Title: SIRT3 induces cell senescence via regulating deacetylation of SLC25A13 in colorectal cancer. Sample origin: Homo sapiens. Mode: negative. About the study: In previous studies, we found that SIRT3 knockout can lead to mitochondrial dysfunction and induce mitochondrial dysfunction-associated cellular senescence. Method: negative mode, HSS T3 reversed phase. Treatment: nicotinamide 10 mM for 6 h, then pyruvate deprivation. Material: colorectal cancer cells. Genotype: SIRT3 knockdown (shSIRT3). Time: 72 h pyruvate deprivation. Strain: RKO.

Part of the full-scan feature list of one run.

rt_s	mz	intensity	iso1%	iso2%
481	650.087	8.6e5	-	-
481	651.094	8.3e5	-	-
481	338.065	8.1e5	-	-
481	265.057	7.8e5	-	-
481	549.086	7.4e5	-	-
481	470.224	7.2e5	-	-
481	284.064	6.9e5	-	-
481	420.106	6.6e5	-	-
481	321.048	6.3e5	-	-
481	418.091	6.2e5	-	-
481	365.049	6.2e5	-	-
481	349.025	6.2e5	-	-
481	571.129	6.0e5	-	-
481	667.168	5.6e5	-	-
481	547.134	5.5e5	-	-
481	380.060	5.4e5	-	-
481	479.143	5.4e5	-	-
481	652.083	5.4e5	-	-
481	272.088	5.3e5	-	-
481	332.145	5.2e5	-	-
481	477.164	5.1e5	-	-
481	334.070	5.0e5	-	-
481	657.095	4.7e5	-	-
481	446.095	4.6e5	-	-
481	211.000	4.5e5	-	-
481	628.067	4.4e5	-	-
481	297.070	4.0e5	-	-
481	304.059	3.6e5	-	-
481	566.122	2.1e6	-	-
481	540.168	1.9e6	-	-
481	665.152	1.7e6	31	-
481	309.111	1.6e6	-	-
481	459.117	1.5e6	-	-
481	191.081	1.3e6	-	-
481	342.104	7.6e5	-	-
481	311.036	7.5e5	-	-
481	235.045	7.2e5	-	-
481	449.133	7.2e5	-	-
481	96.835	6.4e5	-	-
481	295.092	6.2e5	-	-
481	495.601	6.1e5	-	-
481	554.138	6.1e5	-	-
481	351.059	5.9e5	-	-
481	436.101	4.9e5	-	-
481	248.077	4.8e5	-	-
481	350.071	4.5e5	-	-
481	474.173	4.4e5	-	-
481	382.008	3.4e5	-	-
481	435.117	1.7e5	-	-
482	411.025	1.8e6	-	-
482	232.081	1.8e6	-	-
482	376.117	1.6e6	-	-
482	358.124	1.3e6	-	-
482	335.060	1.1e6	-	-
482	328.114	7.3e5	-	-
482	279.097	7.1e5	-	-
482	478.105	6.5e5	-	-
482	360.140	6.0e5	-	-
482	342.093	4.9e5	-	-
482	242.066	4.6e5	-	-
482	341.038	4.3e5	-	-
482	115.013	2.9e5	-	-
482	452.082	2.7e5	-	-
482	157.024	2.2e5	-	-
483	214.071	2.0e6	-	-
483	406.090	1.7e6	-	-
483	117.054	1.3e6	-	-
483	196.060	1.3e6	-	-
483	563.101	1.3e6	-	-
483	293.113	1.3e6	-	-
483	489.128	1.2e6	-	-
483	277.085	9.9e5	-	-
483	302.135	8.8e5	-	-
483	374.155	8.5e5	-	-
483	82.952	8.1e5	-	-
483	217.118	7.9e5	-	-
483	330.093	6.9e5	-	-
483	447.208	6.4e5	-	-
483	216.050	6.0e5	-	-
483	417.107	5.8e5	-	-
483	487.149	5.5e5	-	-
483	198.076	5.3e5	-	-
483	561.537	5.0e5	-	-
483	112.002	4.4e5	-	-
483	308.160	4.3e5	-	-
483	153.029	3.6e5	-	-
483	189.039	3.3e5	-	-
483	352.113	3.1e5	-	-
483	299.087	2.8e5	-	-
483	570.133	2.6e5	-	-
483	256.081	1.7e5	-	-
484	279.056	2.1e6	-	-
484	474.071	1.7e6	-	-
484	125.034	1.5e6	-	-
484	431.074	1.5e6	-	-
484	316.150	1.3e6	-	-
484	351.004	1.2e6	-	-
484	308.993	1.2e6	-	-
484	438.099	1.2e6	-	-
484	481.105	9.2e5	-	-
